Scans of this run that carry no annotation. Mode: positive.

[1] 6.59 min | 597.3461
Tall: 180.096
Medium: 115.072 166.081 168.096 181.098 305.176 345.170 430.256 470.251 471.255 595.331
Short: 138.089 245.158 287.167 288.152 306.180 346.174 431.261

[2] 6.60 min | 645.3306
Tall: 180.096
Medium: 126.089 181.098 303.161 400.207
Short: 129.089 166.086 258.119 301.144 304.160 305.177 342.208 375.153 432.199 433.186 461.210 508.216 645.331

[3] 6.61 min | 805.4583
Tall: 180.095 305.176 513.290
Medium: 148.107 181.098 209.122 306.179 388.210 501.290 514.292
Short: 149.108 165.133 192.095 210.123 237.174 293.176 502.295 515.300

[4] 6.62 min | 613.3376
Tall: 180.095
Medium: 115.072 150.085 168.096 181.099 293.176
Short: 108.080 169.098 177.106 194.074 275.167 276.173 294.179 301.144 305.176 468.231 593.314 594.312

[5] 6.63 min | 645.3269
Tall: 180.095
Medium: 129.085 166.081 181.098 303.160 305.175 400.209
Short: 133.079 148.070 168.095 206.070 299.131 304.164 310.116 342.205 482.217 500.222 643.303

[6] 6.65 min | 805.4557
Tall: 180.095 513.289
Medium: 148.105 181.098 209.120 210.107 305.175 306.180 388.207 501.286 514.290
Short: 120.078 168.096 192.094 293.173 502.296 617.298 802.414

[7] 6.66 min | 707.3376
Tall: 707.340
Medium: 180.093 290.091 439.166 457.178 564.248 582.260 583.263
Short: 129.085 343.149 397.160 415.176 440.172 458.181 504.225 522.244 595.325 689.323

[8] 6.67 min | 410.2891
Tall: 410.289
Short: 147.107 165.116 180.094 199.111 203.062 205.117 231.061 247.126 271.191 277.173 282.122 309.160 316.248 323.184 394.204 396.310 408.277

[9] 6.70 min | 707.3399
Tall: 707.339
Medium: 129.088 180.095 290.091 397.162 439.172 440.173 457.181 522.247 546.235 564.250 582.258 595.324
Short: 126.089 292.105 293.171 470.247 583.261

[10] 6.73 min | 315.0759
Tall: 254.049 282.039 315.072
Medium: 108.019 117.069 121.061 136.011 157.076 171.082 171.110 197.038 226.055 237.047 255.052 266.174 270.051 297.240 300.051

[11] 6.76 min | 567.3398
Tall: 180.097
Medium: 181.101 305.178
Short: 120.077 126.087 133.079 150.086 163.885 168.099 169.080 182.106 222.044 320.132 368.130 548.275 564.347 565.252 565.356

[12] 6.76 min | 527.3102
Tall: 180.098 342.208 527.313
Medium: 108.074 129.089 133.081 145.099 150.086 165.085 171.088 179.062 254.079 293.179 335.232 384.217 467.286 507.348 525.276

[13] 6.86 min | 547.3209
Tall: 422.237
Medium: 255.145 423.240 547.318
Short: 129.089 168.100 180.100 256.150 257.153 271.136 299.168 300.177 348.208 349.202 362.216 404.228 421.229 424.244

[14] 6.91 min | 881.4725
Tall: 464.215 589.299
Medium: 465.213 466.222 590.300 591.307 754.381 881.466
Short: 168.099 180.102 194.112 297.117 301.150 467.207 513.284 755.375 756.383 756.403

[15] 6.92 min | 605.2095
Tall: 480.126
Medium: 129.090 168.099 180.100 315.047 481.128
Short: 126.089 133.085 144.073 227.117 287.143 289.151 291.171 297.118 316.051 479.120 482.134 605.208

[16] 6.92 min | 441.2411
Tall: 126.054 126.093 150.091 166.082 180.099 203.136 208.053 297.120
Medium: 124.075 131.085 135.081 143.089 145.101 149.091 152.070 168.102 287.133 298.129

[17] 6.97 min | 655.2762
Tall: 655.276
Short: 129.092 149.057 168.101 179.084 180.102 217.136 293.168 293.192 302.105 345.129 361.195 478.245 528.166 596.268 653.375 653.392 653.410

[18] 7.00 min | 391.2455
Tall: 145.101 159.117 161.138 185.126 309.250 337.254 355.268 391.246
Medium: 105.073 119.087 129.068 147.116 199.145 213.167 227.176 333.236 373.278 374.274

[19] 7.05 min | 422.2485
Tall: 130.067
Medium: 131.069 168.104 180.103
Short: 103.055 108.082 138.094 150.092 157.103 169.106 181.105 275.176 286.028 288.026 293.190 294.189 295.145 298.131

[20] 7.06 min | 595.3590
Tall: 180.104 345.186 470.272 595.357
Medium: 168.105 181.109 303.174 346.187 471.274
Short: 124.078 126.095 134.099 166.089 301.122 301.158 304.175 385.181 593.352

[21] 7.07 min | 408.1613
Tall: 263.085
Medium: 264.089 281.096 291.080 309.093
Short: 108.080 147.118 160.081 161.136 185.133 205.129 206.085 225.108 234.088 257.232 282.098 292.087 408.163

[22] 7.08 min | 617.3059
Tall: 148.077 166.089
Medium: 149.081 273.164 283.149 301.158
Short: 120.086 167.091 168.105 180.105 231.152 241.137 274.165 281.132 284.152 291.174 292.178 302.165

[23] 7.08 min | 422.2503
Tall: 130.067
Medium: 108.085 168.104 180.104 286.031 298.137
Short: 131.070 150.091 169.107 175.116 259.113 260.028 268.131 275.179 293.189 295.149 296.153 318.060

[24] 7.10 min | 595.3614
Tall: 180.105 470.273
Medium: 126.095 303.175 304.186 305.188 345.185 471.279 595.360
Short: 132.081 166.089 181.109 300.183 301.164 344.177 346.189 470.100 472.278

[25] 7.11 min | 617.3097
Tall: 148.077 166.090
Medium: 150.092 167.091 168.101 180.105 267.160 273.164 283.148 291.175 299.144 301.163 331.269 446.214 453.281 589.311 615.193 615.329

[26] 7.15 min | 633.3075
Tall: 166.092 180.105 285.168 287.181 299.143 446.223 464.230
Medium: 181.108 204.108 297.127 301.164 311.147 313.160 329.157 345.165 447.223 465.228 466.250

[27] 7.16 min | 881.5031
Tall: 464.229 589.318
Medium: 180.106 465.233 590.323 881.500
Short: 101.069 120.086 129.105 136.079 299.152 370.209 391.245 466.239 589.397 591.332 756.416 879.472

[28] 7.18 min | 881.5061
Tall: 464.231
Medium: 465.238 589.319 590.320 881.507
Short: 168.108 180.106 229.132 297.131 311.177 347.173 370.211 466.240 587.288 589.412 591.329 756.421 757.461

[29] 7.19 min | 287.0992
Tall: 167.039
Medium: 111.047 119.053 147.047 168.041 169.041 201.064 233.133
Short: 107.091 131.089 148.050 169.069 177.089 191.878 196.100 207.066 237.004 251.097

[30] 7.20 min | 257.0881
Tall: 153.022
Medium: 103.057 131.052 257.088
Short: 104.061 107.052 123.048 132.056 141.077 151.043 154.027 155.026 155.058 173.062 191.072 215.078 239.074 255.068

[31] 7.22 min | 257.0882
Tall: 153.023
Medium: 103.058 131.053 257.088
Short: 104.060 123.046 132.055 151.043 154.025 155.027 173.063 179.039 239.077

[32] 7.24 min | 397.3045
Tall: 395.287 397.301
Medium: 119.088 121.104 135.121 149.060 151.113 155.077 159.122 168.105 173.140 175.123 187.150 199.118 231.143 257.211 271.157 394.280

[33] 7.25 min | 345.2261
Tall: 285.203
Medium: 146.063 147.060 161.074 162.058 172.043 175.085 184.081 187.089 206.073 216.069 219.081 240.239 284.208 286.205 345.225
Short: 170.065 207.075

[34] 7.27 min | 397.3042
Tall: 395.288
Medium: 97.068 99.044 134.102 145.103 147.120 159.123 180.104 199.153 215.139 225.163 227.123 241.193 271.227 305.185 335.254 381.322 397.300

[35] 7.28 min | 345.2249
Tall: 285.202
Medium: 146.063 147.059 160.067 161.073 162.059 170.062 184.080 185.080 206.072 216.071 219.079 240.236 284.207 286.204 345.224
Short: 187.089 205.064

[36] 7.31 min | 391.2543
Tall: 391.253
Medium: 91.056 107.088 112.079 123.047 133.104 147.117 157.067 159.120 163.075 177.090 215.140 215.176 333.247 353.261 355.268 372.256 389.232

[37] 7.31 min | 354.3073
Tall: 236.243 336.295
Medium: 95.089 109.104 121.104 135.120 237.244 278.254 279.256 337.297
Short: 105.071 107.088 133.105 140.148 149.135 166.126 167.132 177.119

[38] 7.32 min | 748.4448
Tall: 180.105 456.258
Medium: 181.108 305.194 331.171 457.260
Short: 126.092 152.074 173.084 242.125 245.132 293.188 303.179 332.173 333.173 338.110 458.266 746.441

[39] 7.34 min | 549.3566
Tall: 180.105
Medium: 134.098 181.107 257.169 258.173
Short: 120.084 126.092 132.083 135.099 144.086 150.094 299.182 300.188 305.184 424.263 425.275 547.365 549.356

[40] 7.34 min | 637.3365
Tall: 345.152
Medium: 180.104 346.155
Short: 148.075 166.052 166.092 168.105 181.106 217.129 284.138 309.134 316.182 327.164 331.185 344.182 345.221 347.163 510.137

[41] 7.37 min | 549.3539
Tall: 180.105
Medium: 133.090 134.101 138.101 144.083 163.056 166.092 177.143 181.108 255.159 257.172 299.181 300.184 345.183 422.255 425.272 535.288 547.365

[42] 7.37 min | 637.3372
Tall: 345.152
Medium: 180.104 346.158
Short: 168.104 215.102 255.147 257.167 285.165 293.193 301.169 304.130 316.180 347.161 464.211 478.195 565.253 634.316 635.438

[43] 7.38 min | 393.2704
Tall: 393.270
Medium: 147.119 201.166 215.183 309.265 327.276 333.248 355.268
Short: 119.087 131.089 133.104 145.104 149.136 159.119 216.186 261.191 337.262 373.281

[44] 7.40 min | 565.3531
Tall: 180.106 273.164 291.176
Medium: 119.089 122.099 143.110 150.096 165.092 245.171 247.184 261.165 274.166 275.181 292.180 440.261 441.261 563.377 565.347

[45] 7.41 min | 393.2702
Tall: 215.184 393.270
Medium: 107.089 133.104 145.104 147.119 159.121 161.136 199.152 201.168 213.166 216.187 309.265 327.275 328.276 333.247 337.257 355.269

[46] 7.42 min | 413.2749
Tall: 413.274
Medium: 135.120 147.119 149.101 159.119 168.104 271.218 396.335
Short: 119.086 120.093 143.093 145.100 171.118 175.159 205.164 252.239 265.078 395.301

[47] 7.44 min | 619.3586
Tall: 202.087 315.174
Medium: 148.076 313.158 316.177 327.173 619.360
Short: 146.058 166.089 180.104 203.090 283.184 314.164 325.158 328.177 329.104 492.268 617.345

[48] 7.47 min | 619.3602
Tall: 202.088 315.175
Medium: 148.076 180.105 203.091 316.178 327.175 619.360
Short: 181.110 283.187 313.159 317.181 328.178 349.150 367.161 510.237 511.245 617.339

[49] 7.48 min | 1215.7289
Tall: 619.361
Medium: 315.175 327.175 620.364
Short: 202.088 316.177 317.181 328.179 617.344 618.344 621.366 622.369 637.357

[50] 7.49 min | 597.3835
Tall: 180.109
Medium: 181.109 305.194
Short: 120.083 121.091 126.094 138.094 182.111 303.177 306.195

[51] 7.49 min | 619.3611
Tall: 202.088 315.175
Medium: 148.076 180.106 316.177 327.174 619.362
Short: 149.078 181.109 203.091 283.182 313.159 317.181 328.179 331.140 349.152 367.161 510.235

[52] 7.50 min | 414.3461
Tall: 414.347
Medium: 253.199 271.210 396.334
Short: 126.131 135.119 147.120 157.104 159.119 161.135 163.116 173.135 254.205 255.214 272.213 273.226 294.247 397.336

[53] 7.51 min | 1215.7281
Tall: 619.361
Medium: 315.175 327.175 620.364 621.364
Short: 148.076 155.074 180.108 202.087 316.177 317.181 328.179 617.344 618.345 622.370 637.357

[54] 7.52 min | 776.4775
Tall: 180.106 484.291
Medium: 181.109 305.193 359.204 485.295
Short: 126.092 182.112 303.177 304.175 306.196 360.207 361.203 424.266 470.264 484.226 486.300 487.294

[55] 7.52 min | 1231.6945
Tall: 510.240 635.326 1231.688
Medium: 155.075 180.107 349.149 456.226 511.242 636.329 637.336
Short: 141.057 173.082 199.103 213.120 305.200 367.161 638.340 939.510

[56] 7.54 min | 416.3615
Tall: 416.361
Medium: 255.216 273.226 398.349
Short: 105.072 114.094 121.104 126.130 145.104 147.120 159.119 161.135 173.136 199.152 256.218 274.230 399.352 414.346

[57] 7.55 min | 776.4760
Tall: 180.105 484.290
Medium: 181.107 305.190 359.203 485.292
Short: 126.091 155.073 182.109 192.099 293.199 303.175 306.193 360.207 393.269 405.226 424.269 486.303

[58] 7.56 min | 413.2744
Tall: 255.216
Medium: 147.120 159.119 161.135 273.226 398.349 413.275
Short: 105.074 114.094 121.103 126.129 133.103 135.119 145.104 149.134 173.136 175.151 357.287

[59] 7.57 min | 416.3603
Tall: 416.360
Medium: 255.214 273.226 398.349
Short: 114.093 126.131 133.102 135.118 145.104 147.119 159.118 161.134 173.135 256.218 274.229 357.284 399.349 414.342

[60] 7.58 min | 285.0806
Tall: 269.049 270.056
Medium: 135.045 201.057 242.061 271.060 285.082
Short: 115.056 136.016 143.052 144.053 168.058 171.046 172.057 173.063 196.056 213.057 243.064

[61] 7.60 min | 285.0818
Tall: 201.059 269.050 270.057
Medium: 115.056 135.047 143.052 159.049 171.046 173.062 202.061 242.061 271.061 285.081
Short: 144.054 168.058 196.056 213.059 241.056

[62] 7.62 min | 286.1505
Tall: 201.059
Medium: 115.057 135.047 143.052 171.048 173.063 202.061
Short: 112.079 116.060 117.072 136.052 144.056 151.102 159.047 172.052 269.051 270.058 286.150

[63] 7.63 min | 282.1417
Tall: 201.057 269.051 270.059
Medium: 95.089 115.059 121.062 121.100 135.047 136.089 143.053 146.049 152.080 171.048 173.067 177.045 194.081 221.141 242.058

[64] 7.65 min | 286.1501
Tall: 201.059
Medium: 115.057 135.047 143.052 171.047 173.063 202.061
Short: 116.059 117.072 136.051 144.054 151.102 159.047 172.051 242.063 269.049 270.057 286.149

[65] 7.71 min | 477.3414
Tall: 141.068 477.341
Medium: 417.319
Short: 123.058 123.118 131.089 142.071 149.098 151.079 163.150 165.095 177.164 180.108 191.112 211.157 418.321 457.315 459.338

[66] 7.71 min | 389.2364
Tall: 107.087 133.104 147.118 149.133 159.119 161.132 199.154 213.163 215.182 309.262 327.274 337.257 355.272
Medium: 95.092 201.164 243.173 331.230 389.240

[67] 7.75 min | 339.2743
Tall: 180.107 280.265
Medium: 119.084 120.077 121.105 133.103 145.107 169.111 178.032 181.108 216.115 224.064 242.076 244.167 252.120 282.147 321.259 331.130

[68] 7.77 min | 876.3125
Tall: 276.113 583.264 584.249
Medium: 126.055 126.096 127.036 151.078 155.073 180.105 198.076 235.088 240.090 240.136 259.097 260.109 277.174 287.059 305.185

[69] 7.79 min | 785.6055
Tall: 357.286
Medium: 339.274 358.289
Short: 135.120 147.119 149.135 215.182 221.157 247.173 309.262 321.263 340.277 355.270 359.292 373.279 375.297 391.287 393.265

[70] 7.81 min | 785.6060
Tall: 357.285
Medium: 309.262 339.273 355.269 358.288 373.280 374.282 375.290 391.290 393.267
Short: 135.120 147.119 310.267 337.260 356.274 359.290 392.291 394.270

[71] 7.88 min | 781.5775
Tall: 309.264 355.270 373.281
Medium: 310.266 337.259 356.273 374.284 391.293 392.296 393.267
Short: 145.103 215.182 245.157 327.275 338.263 357.279 375.287 389.236

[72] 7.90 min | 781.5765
Tall: 309.264 355.269 373.281 391.292
Medium: 310.267 337.259 356.273 357.279 374.284 389.237 390.238 392.295 393.270
Short: 245.159 247.173 327.276 338.258 394.269

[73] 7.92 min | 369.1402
Tall: 145.031 177.058
Medium: 117.037 161.063 178.060 253.091 285.117
Short: 136.053 137.062 146.036 149.063 151.077 162.066 175.080 219.070 221.063 225.093 270.091

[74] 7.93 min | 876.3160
Tall: 126.057 180.102
Medium: 109.028 129.105 155.072 156.071 177.061 198.072 258.103 267.192 276.111 355.270 389.257 391.286 483.297 485.286 487.321 499.774

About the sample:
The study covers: Homo sapiens, Rattus norvegicus
Instrument: maXis
Preparation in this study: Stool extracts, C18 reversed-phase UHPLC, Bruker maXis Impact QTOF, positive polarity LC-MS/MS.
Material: stool
Method: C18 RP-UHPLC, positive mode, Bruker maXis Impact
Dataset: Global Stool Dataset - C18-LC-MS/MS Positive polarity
